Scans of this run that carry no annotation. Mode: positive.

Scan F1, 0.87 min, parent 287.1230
(96.0817 64)
(100.0710 59)
(105.0341 382)
(108.0766 89)
(119.0492 61)
(150.0939 156)
(158.0842 67)
(159.0882 67)
(168.1016 999)
(170.0725 72)
(172.0860 635)
(173.0747 60)
(173.1039 288)
(174.0956 63)
(186.0996 75)
(189.1012 140)
(198.0656 180)
(198.1031 79)
(200.0790 88)
(202.1081 65)
(213.0935 60)
(216.0767 428)
(216.1168 76)
(217.0837 88)
(243.0889 450)
(244.1054 228)
(263.9079 72)
(270.0778 78)

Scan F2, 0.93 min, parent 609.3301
(86.0951 154)
(303.0502 999)
(304.0549 508)
(341.1250 148)

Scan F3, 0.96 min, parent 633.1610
(161.0113 54)
(201.0049 46)
(219.0209 124)
(237.0157 36)
(237.0376 44)
(261.0309 44)
(303.0493 460)
(304.0526 143)
(324.0251 245)
(325.0291 335)
(331.1002 999)
(332.1031 142)
(334.0649 51)
(341.0088 51)
(358.9993 44)
(377.0154 145)
(395.0292 258)
(396.0257 37)
(419.0238 61)
(461.0382 39)
(485.0448 52)
(487.0811 69)
(503.0535 55)
(521.0565 42)
(540.0148 41)
(622.0352 391)
(623.0269 67)
(631.1135 44)

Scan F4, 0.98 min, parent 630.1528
(177.0088 69)
(179.0272 57)
(185.0134 107)
(185.0464 51)
(201.0070 57)
(219.0192 102)
(220.0213 53)
(229.0392 47)
(237.0266 163)
(273.0357 57)
(303.0495 769)
(304.0541 189)
(324.0223 209)
(325.0349 240)
(326.0331 89)
(331.0032 46)
(331.1010 999)
(358.9982 53)
(377.0183 189)
(395.0257 211)
(396.0324 50)
(401.0145 71)
(419.0265 78)
(476.0928 77)
(485.0331 72)
(487.0854 85)
(503.0541 83)
(622.0244 46)

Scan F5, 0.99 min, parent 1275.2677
(234.9941 71)
(303.0515 134)
(363.0390 64)
(443.0112 64)
(502.0130 56)
(503.0265 132)
(518.0219 182)
(518.9200 63)
(519.0250 999)
(520.0288 252)
(521.0195 136)
(633.1062 54)
(633.1422 142)
(634.1269 69)
(635.1517 101)
(649.1001 92)
(650.1127 63)
(656.0060 109)
(658.0039 907)
(659.0052 476)
(659.9992 62)
(660.0342 54)
(665.0759 392)
(666.0721 143)
(667.0851 112)
(676.0019 63)
(967.1255 79)
(1259.2493 57)

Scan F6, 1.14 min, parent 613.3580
(117.0712 121)
(139.0357 162)
(303.0492 999)
(335.1557 123)
(355.0756 110)
(370.1369 113)
(558.0074 152)
(610.3024 110)

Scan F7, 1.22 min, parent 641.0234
(95.9960 51)
(110.0954 67)
(174.9692 54)
(203.0284 47)
(222.1143 157)
(239.0776 47)
(291.1680 74)
(393.9744 54)
(455.9934 84)
(475.9870 51)
(517.9987 124)
(538.0104 92)
(539.9973 53)
(541.0083 48)
(562.0019 55)
(582.0233 47)
(583.0099 57)
(602.0245 999)
(603.0340 113)
(637.9590 77)
(639.3395 98)

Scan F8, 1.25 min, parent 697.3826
(133.9683 705)
(369.1596 552)
(379.1589 503)
(540.0054 478)
(602.0356 650)
(622.0453 999)
(623.0477 864)

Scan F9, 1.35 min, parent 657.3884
(199.1048 459)
(201.0516 720)
(355.1856 558)
(602.0268 999)

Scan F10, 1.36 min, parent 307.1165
(146.0588 65)
(167.0567 56)
(188.0696 70)
(240.8989 53)
(261.1035 999)
(262.1076 363)

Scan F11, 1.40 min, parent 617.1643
(174.0837 108)
(186.9600 127)
(229.0363 108)
(246.9218 114)
(247.9328 201)
(287.0542 125)
(295.0902 175)
(308.0308 181)
(327.9169 122)
(331.0489 115)
(331.0988 999)
(331.9464 115)
(332.1097 264)
(335.1649 173)
(337.1952 184)
(339.2210 123)
(351.9571 282)
(355.1893 130)
(391.9816 114)
(393.9737 347)
(413.9683 163)
(415.9783 291)
(455.9885 201)
(475.9945 367)
(477.9950 508)
(519.1754 108)
(540.0077 685)
(558.0131 321)

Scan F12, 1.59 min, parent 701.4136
(98.9754 183)
(151.9597 172)
(602.0076 236)
(641.0402 174)
(644.0112 999)

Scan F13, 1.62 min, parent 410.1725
(81.0727 86)
(134.0356 84)
(150.0561 125)
(173.0768 118)
(226.0847 140)
(239.0967 107)
(254.0794 155)
(259.0828 143)
(268.1071 90)
(272.0904 424)
(273.1026 198)
(284.0984 82)
(285.0988 557)
(286.1017 213)
(320.1770 109)
(321.2061 82)
(339.2228 261)
(340.2275 101)
(374.1403 316)
(375.1449 113)
(392.1497 999)
(393.1462 228)

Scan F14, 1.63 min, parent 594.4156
(97.0269 27)
(112.0744 111)
(115.0290 28)
(120.0803 39)
(124.1136 40)
(145.1044 29)
(147.1136 45)
(163.1120 50)
(179.0852 31)
(253.1928 103)
(255.2110 45)
(273.2185 29)
(337.2050 26)
(355.1929 31)
(574.3705 179)
(575.3815 77)
(576.3896 999)
(577.3911 322)
(578.3967 79)
(579.4090 36)
(592.3672 31)

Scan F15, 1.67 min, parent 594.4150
(112.0751 136)
(161.1330 29)
(253.1944 22)
(255.2102 34)
(574.3732 35)
(576.2930 26)
(576.3895 999)
(577.3220 21)
(577.3960 278)
(578.3998 65)

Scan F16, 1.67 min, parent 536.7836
(100.0795 42)
(112.0743 530)
(113.0786 42)
(114.0834 58)
(115.0350 66)
(124.1104 49)
(127.0394 57)
(135.1171 52)
(140.1020 49)
(147.1194 50)
(149.0922 108)
(157.0983 49)
(161.1157 45)
(161.1360 53)
(162.1378 44)
(196.1031 41)
(253.1991 49)
(255.2133 48)
(414.3379 231)
(415.3380 56)
(479.1428 103)
(526.7648 57)
(527.2595 47)
(527.7668 999)
(528.2664 363)
(528.7654 267)
(528.8497 41)
(529.2727 73)

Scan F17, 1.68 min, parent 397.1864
(91.0532 24)
(113.9634 25)
(115.9577 40)
(117.0696 55)
(118.0652 155)
(119.0691 23)
(130.0621 32)
(131.0727 72)
(131.9751 21)
(132.0803 42)
(133.9690 67)
(144.0808 45)
(146.0977 38)
(162.0923 45)
(164.0717 140)
(190.0863 999)
(191.0883 137)
(221.1072 37)
(221.9146 21)
(235.1062 29)
(244.9225 24)
(247.1100 30)
(252.0784 24)
(257.0483 25)
(351.1706 884)
(352.1764 219)
(353.1859 51)
(373.9641 34)

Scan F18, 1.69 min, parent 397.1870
(91.0517 83)
(115.9565 25)
(117.0654 74)
(118.0640 219)
(119.0667 41)
(130.0635 76)
(131.0714 72)
(133.9695 82)
(144.0793 73)
(146.0932 52)
(162.0895 39)
(164.0702 170)
(165.0727 35)
(172.0764 23)
(190.0854 999)
(191.0932 101)
(192.1046 22)
(235.1015 25)
(247.1049 36)
(266.1045 21)
(288.9379 22)
(305.1257 20)
(339.2291 28)
(351.1706 955)
(352.1738 203)
(353.1903 38)
(373.9692 25)

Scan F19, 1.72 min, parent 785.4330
(134.0898 526)
(323.1664 526)
(331.0848 999)
(332.0902 679)
(622.0461 593)

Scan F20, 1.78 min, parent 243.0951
(103.0528 135)
(118.0665 75)
(130.0619 146)
(145.0733 315)
(155.0478 148)
(157.0621 72)
(170.0701 315)
(172.0851 797)
(173.0905 150)
(183.0444 51)
(198.0660 923)
(199.0348 121)
(199.0665 106)
(200.0823 58)
(201.0853 53)
(216.0761 999)
(217.0811 100)
(218.0947 59)

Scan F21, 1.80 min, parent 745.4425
(129.0990 704)
(234.0859 696)
(664.0446 786)
(705.9849 999)

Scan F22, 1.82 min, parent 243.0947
(91.0559 22)
(103.0519 49)
(113.9636 28)
(116.0507 32)
(118.0671 66)
(128.0479 21)
(130.0601 74)
(134.0614 28)
(143.0585 105)
(145.0736 341)
(146.0826 27)
(157.0642 149)
(158.0687 29)
(170.0705 343)
(172.0864 989)
(173.0871 116)
(182.0685 66)
(198.0657 863)
(199.0672 176)
(200.0813 219)
(216.0765 999)
(217.0814 118)
(218.0858 32)

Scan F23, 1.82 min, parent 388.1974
(81.0720 46)
(107.0507 60)
(124.0420 45)
(132.9631 47)
(133.0633 445)
(134.0678 84)
(145.0638 65)
(148.0483 47)
(151.0438 78)
(163.0399 70)
(163.0689 70)
(173.0559 66)
(179.0721 82)
(180.0826 70)
(190.0866 62)
(191.0707 999)
(192.0703 73)
(208.1033 73)
(209.0775 100)
(221.0895 46)
(311.1284 46)
(353.1526 173)
(370.1719 58)
(371.1538 115)
(372.1595 59)

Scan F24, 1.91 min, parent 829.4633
(337.1940 807)
(628.2412 898)
(686.7850 968)
(705.9975 999)

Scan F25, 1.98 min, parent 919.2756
(97.0258 73)
(145.0272 34)
(146.0291 29)
(167.0331 59)
(177.0536 434)
(207.0685 31)
(227.0697 30)
(245.0770 167)
(273.0791 31)
(291.0830 170)
(292.0981 58)
(301.0791 25)
(303.0501 999)
(304.0544 203)
(305.0574 63)
(309.0939 75)
(465.1074 33)
(471.1394 26)
(501.4282 27)
(611.1464 26)

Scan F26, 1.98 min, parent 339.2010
(124.0771 41)
(136.0749 865)
(140.0702 89)
(164.0712 999)
(165.0741 166)
(179.0728 38)
(182.0874 35)
(189.0150 34)
(202.1077 36)
(218.8607 34)
(227.0706 37)
(259.1204 40)
(286.9737 36)

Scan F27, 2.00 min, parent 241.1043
(93.0687 46)
(120.0774 43)
(154.0632 291)
(155.0722 43)
(167.0347 45)
(179.0577 56)
(181.0759 897)
(182.0772 156)
(199.0865 999)
(200.0888 62)
(227.0845 55)

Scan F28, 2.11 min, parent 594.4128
(93.0723 156)
(129.0985 171)
(140.1061 332)
(168.1387 185)
(251.0848 184)
(307.0629 151)
(353.1526 173)
(558.3786 267)
(576.3806 999)
(577.3904 258)
(591.2250 144)

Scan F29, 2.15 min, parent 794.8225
(110.0722 311)
(155.0824 72)
(156.0692 74)
(207.1140 70)
(263.1388 999)
(264.1470 171)
(311.1397 171)
(324.1327 79)
(367.1827 79)
(380.1778 77)
(382.1834 83)
(415.2097 77)
(443.2091 75)
(464.2138 112)
(475.1827 71)
(492.2189 132)
(540.0168 126)
(563.2937 106)
(577.7914 95)
(622.0454 77)
(634.2973 79)
(655.2917 113)
(709.9337 128)
(713.9277 96)
(729.9409 193)
(730.9457 75)
(731.9254 77)
(792.3327 95)

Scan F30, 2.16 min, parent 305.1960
(95.0844 59)
(108.0797 151)
(109.0823 47)
(111.1028 53)
(121.0842 51)
(122.0954 52)
(124.0736 130)
(138.0918 180)
(148.0750 48)
(148.1149 53)
(150.0915 64)
(162.0929 76)
(166.0823 86)
(167.0947 59)
(180.1021 999)
(181.1054 109)
(196.1347 46)
(217.1710 52)
(245.1629 255)
(246.1771 44)

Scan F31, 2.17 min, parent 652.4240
(85.0279 35)
(138.0923 39)
(147.1174 82)
(152.9729 36)
(161.0953 46)
(161.1312 138)
(165.0876 56)
(173.1345 45)
(178.1225 108)
(230.1971 38)
(255.2117 358)
(256.2142 112)
(273.2170 52)
(283.2415 43)
(435.2736 190)
(436.2743 66)
(545.3508 215)
(546.3470 156)
(563.3566 45)
(574.3683 212)
(575.3643 88)
(592.3845 999)
(593.3891 247)
(594.3940 70)
(602.0327 37)
(622.0355 45)
(634.3972 162)
(635.4105 60)

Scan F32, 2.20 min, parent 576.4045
(109.1017 301)
(123.1174 293)
(157.0983 438)
(159.1140 245)
(161.1315 223)
(253.1937 999)
(254.1348 215)
(255.2020 237)
(295.1055 257)
(319.1886 232)
(321.2025 248)
(337.2101 290)
(339.2061 290)
(339.2342 287)
(347.8250 240)
(357.2270 262)
(496.6905 226)
(558.3783 441)
(560.3759 226)

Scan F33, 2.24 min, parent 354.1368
(159.0307 22)
(196.0977 45)
(209.0309 54)
(210.0370 999)
(211.0408 197)
(212.0347 69)
(219.0918 26)
(221.1076 394)
(222.1098 38)
(247.1212 90)
(248.1225 22)
(253.0797 642)
(254.0858 91)
(255.0754 33)
(279.0948 207)
(280.0976 28)

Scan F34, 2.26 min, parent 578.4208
(114.0920 80)
(121.1014 46)
(124.1103 47)
(131.0880 54)
(133.0867 57)
(133.1021 67)
(135.1150 63)
(145.0521 42)
(147.1173 127)
(161.1048 42)
(161.1314 201)
(173.1340 53)
(255.2114 999)
(256.2185 151)
(257.2181 43)
(261.1257 67)
(273.2222 136)
(274.2246 41)
(339.2212 54)
(357.2313 43)
(393.2081 47)
(398.3453 72)
(435.2747 139)
(436.2864 49)
(437.2347 89)
(560.3981 403)
(561.4006 126)
(576.3926 128)

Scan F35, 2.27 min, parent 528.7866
(98.0307 227)
(114.0882 336)
(119.0535 204)
(124.1099 209)
(126.1258 529)
(145.0450 416)
(145.1012 697)
(147.1173 219)
(161.1306 999)
(163.1221 237)
(184.1163 209)
(185.0371 312)
(255.2073 348)
(256.2166 299)
(273.2145 294)
(329.0711 230)
(416.3501 872)
(417.3251 227)
(417.3539 560)
(457.2020 694)
(479.1353 294)
(519.7654 500)
(520.2695 465)
(520.7696 423)

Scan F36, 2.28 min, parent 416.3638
(107.0492 621)
(111.1142 50)
(130.0658 61)
(132.0814 79)
(146.0572 51)
(151.0396 59)
(159.0909 64)
(161.1321 271)
(163.1236 68)
(188.0713 163)
(234.0898 144)
(236.1063 999)
(237.1023 87)
(249.1140 63)
(250.0904 62)
(250.1176 134)
(252.1011 130)
(253.1068 92)
(255.2112 141)
(273.2204 278)
(294.1114 681)
(295.1163 172)
(337.1998 49)
(340.1301 84)
(354.1522 100)
(398.3387 148)
(399.3394 85)
(400.1554 86)

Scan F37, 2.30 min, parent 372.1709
(119.0651 21)
(120.0675 23)
(148.0500 433)
(148.0873 153)
(149.0518 64)
(155.0039 24)
(163.0525 31)
(176.0814 999)
(177.0851 78)
(188.0046 21)
(204.9765 20)
(229.9257 23)
(247.9375 70)
(247.9858 21)
(268.9872 23)
(270.9740 33)
(271.0868 20)
(271.9358 21)
(287.9526 21)
(290.9880 23)
(311.9396 31)
(313.9469 24)
(331.9509 31)
(333.9503 30)
(334.8902 20)
(355.9492 53)

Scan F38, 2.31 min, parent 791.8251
(110.0710 459)
(112.0846 61)
(213.0858 61)
(263.1389 999)
(264.1447 122)
(265.1447 63)
(273.1389 82)
(283.1382 100)
(310.1468 133)
(311.1355 218)
(312.1359 92)
(322.1502 61)
(350.1448 122)
(367.1592 65)
(395.1724 69)
(400.1983 78)
(415.1995 67)
(421.1817 84)
(443.2043 133)
(444.2221 63)
(464.2205 171)
(492.2124 87)
(577.2696 82)
(580.2629 77)
(622.0264 86)
(655.2927 153)
(709.9274 63)
(729.9327 161)

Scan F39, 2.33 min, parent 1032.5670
(255.2120 999)
(327.0986 222)
(396.3214 306)
(397.3342 219)
(398.3331 222)
(413.2690 458)
(414.3336 419)

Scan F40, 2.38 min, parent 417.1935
(107.0483 496)
(108.0502 51)
(130.0641 266)
(131.0694 34)
(144.0767 25)
(146.0607 155)
(188.0702 999)
(189.0742 102)
(200.0708 60)
(205.0976 24)
(234.0899 159)
(236.1088 30)
(248.1094 32)
(294.1108 357)
(295.1176 55)

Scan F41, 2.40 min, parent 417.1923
(107.0480 590)
(108.0515 44)
(130.0638 228)
(131.0679 35)
(144.0813 50)
(146.0592 167)
(147.0629 23)
(188.0704 999)
(189.0739 115)
(200.0700 30)
(205.0972 30)
(234.0923 151)
(235.0918 24)
(248.1086 38)
(294.1124 314)
(295.1148 57)

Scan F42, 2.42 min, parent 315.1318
(103.0540 111)
(105.0677 337)
(107.0475 223)
(121.0627 45)
(123.0430 725)
(131.0483 60)
(133.0644 999)
(134.0659 101)
(135.0701 39)
(137.0584 63)
(145.0643 482)
(146.0708 55)
(149.0601 219)
(159.0788 57)
(161.0598 171)
(165.0547 144)
(175.0725 61)
(177.0515 39)
(189.0488 50)
(191.0916 53)
(203.0763 48)
(215.0818 40)
(237.0962 45)
(251.1097 107)
(261.0913 85)
(264.0807 122)
(277.0850 39)
(279.1042 110)

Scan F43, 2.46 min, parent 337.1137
(163.0121 50)
(170.0961 49)
(171.0942 45)
(198.0909 58)
(199.0938 59)
(200.0873 44)
(202.1102 65)
(210.1130 46)
(212.1043 88)
(213.0695 47)
(214.0709 53)
(215.0727 59)
(215.1232 116)
(227.0796 59)
(228.0936 153)
(229.0633 45)
(229.0960 82)
(229.1323 424)
(240.0986 74)
(242.0959 66)
(243.1127 308)
(244.1192 67)
(257.1303 999)
(258.1296 107)
(283.0921 44)
(285.1214 360)
(286.1217 78)
(303.1353 113)

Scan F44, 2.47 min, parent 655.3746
(133.0845 715)
(137.0576 436)
(155.0622 313)
(177.1098 414)
(180.1017 391)
(217.1006 302)
(218.1189 287)
(287.0638 287)
(305.1569 514)
(331.1686 287)
(337.1055 380)
(349.1857 384)
(350.1838 455)
(371.0445 324)
(391.1121 380)
(393.2112 417)
(416.1906 317)
(437.2381 771)
(481.2677 477)
(493.1164 320)
(503.2511 320)
(540.0035 294)
(549.1776 287)
(622.0150 309)
(652.3318 533)
(652.8446 999)
(653.3431 425)

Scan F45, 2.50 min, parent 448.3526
(89.0582 49)
(109.0306 40)
(119.0899 59)
(123.1122 56)
(133.0713 53)
(147.1173 68)
(161.1336 212)
(162.1376 77)
(165.0950 98)
(179.1453 40)
(181.0962 40)
(227.1791 50)
(255.2115 262)
(273.2214 999)
(274.2221 236)
(275.2109 35)
(395.3011 36)
(396.2953 48)
(401.3047 145)
(402.3061 72)
(412.3221 92)
(413.3027 62)
(413.3306 78)
(414.3262 39)
(430.3398 96)
(431.3336 35)

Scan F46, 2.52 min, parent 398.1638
(115.9584 87)
(131.9721 37)
(133.9706 121)
(146.0847 26)
(151.9780 39)
(172.0993 44)
(173.1052 38)
(210.0386 191)
(211.0370 53)
(221.1083 360)
(222.1143 71)
(243.9437 24)
(247.1227 116)
(247.9285 46)
(248.1303 24)
(253.0806 999)
(254.0841 175)
(255.0818 50)
(267.9385 23)
(279.0976 339)
(280.1007 33)
(337.2069 28)
(339.2235 42)
(353.9563 32)
(385.8330 21)
(393.9836 29)

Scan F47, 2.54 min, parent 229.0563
(103.0546 29)
(115.0543 26)
(127.0542 37)
(128.0615 367)
(129.0686 238)
(130.0755 21)
(131.0489 148)
(139.0547 177)
(140.0592 21)
(144.0582 20)
(145.0659 35)
(155.0587 112)
(156.0587 21)
(157.0651 999)
(158.0686 174)
(167.0524 24)
(168.0561 73)
(173.0591 75)
(183.0483 29)
(184.0517 119)
(185.0593 321)
(186.0628 59)
(195.0546 35)
(200.0436 23)

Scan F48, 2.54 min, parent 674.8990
(89.0636 497)
(133.0695 598)
(133.0842 762)
(167.1467 313)
(177.1138 999)
(180.1016 542)
(199.0906 409)
(217.1054 325)
(229.0535 401)
(230.0579 389)
(241.1407 321)
(251.0871 530)
(305.1597 606)
(323.0224 477)
(349.1846 337)
(393.2060 794)
(415.1990 317)
(419.2305 373)
(432.1928 317)
(437.2403 878)
(438.2464 317)
(453.5192 501)
(481.2793 493)
(525.2941 883)
(565.2690 357)
(570.3203 521)
(602.0210 646)
(613.3554 357)

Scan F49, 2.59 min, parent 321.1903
(83.0861 47)
(96.0779 20)
(108.0804 999)
(109.0831 79)
(122.0952 53)
(126.0914 194)
(134.0954 58)
(136.0756 929)
(137.0783 109)
(150.0914 957)
(151.0937 78)
(168.1026 544)
(169.1105 52)
(178.0870 276)
(179.0878 27)
(196.0966 180)
(233.1667 160)
(234.1631 20)
(261.1633 79)
(275.1778 56)
(276.1812 21)
(285.1665 42)
(304.1732 20)

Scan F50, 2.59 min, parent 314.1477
(81.0649 21)
(89.0377 42)
(91.0535 31)
(93.0705 28)
(103.0520 88)
(105.0342 23)
(109.8642 22)
(117.0327 242)
(118.0287 21)
(120.9773 21)
(121.0644 411)
(122.0667 49)
(145.0278 761)
(146.0293 64)
(147.0427 32)
(149.0578 158)
(150.0654 28)
(162.0256 21)
(163.0447 28)
(177.0552 999)
(178.0576 152)
(180.0994 23)
(194.0853 24)
(199.0800 26)
(213.0401 25)
(229.0557 20)
(256.1317 23)

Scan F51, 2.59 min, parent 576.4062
(107.0860 133)
(114.0915 124)
(119.0836 126)
(121.1008 113)
(126.1264 178)
(127.0393 193)
(127.1087 107)
(131.0868 106)
(145.0986 109)
(147.1195 223)
(148.1206 76)
(157.1037 267)
(159.1162 136)
(169.1047 120)
(171.1165 133)
(225.1628 79)
(253.1647 130)
(253.1971 999)
(269.1938 76)
(271.2076 293)
(322.2204 116)
(337.2001 92)
(339.2186 74)
(380.3140 84)
(433.2563 312)
(558.3823 975)
(559.3851 327)
(574.4040 90)

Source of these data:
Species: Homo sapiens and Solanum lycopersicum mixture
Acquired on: maXis
Extract: 70/30 methanol/water, SPE Oasis HLB
Serum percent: 20
Material: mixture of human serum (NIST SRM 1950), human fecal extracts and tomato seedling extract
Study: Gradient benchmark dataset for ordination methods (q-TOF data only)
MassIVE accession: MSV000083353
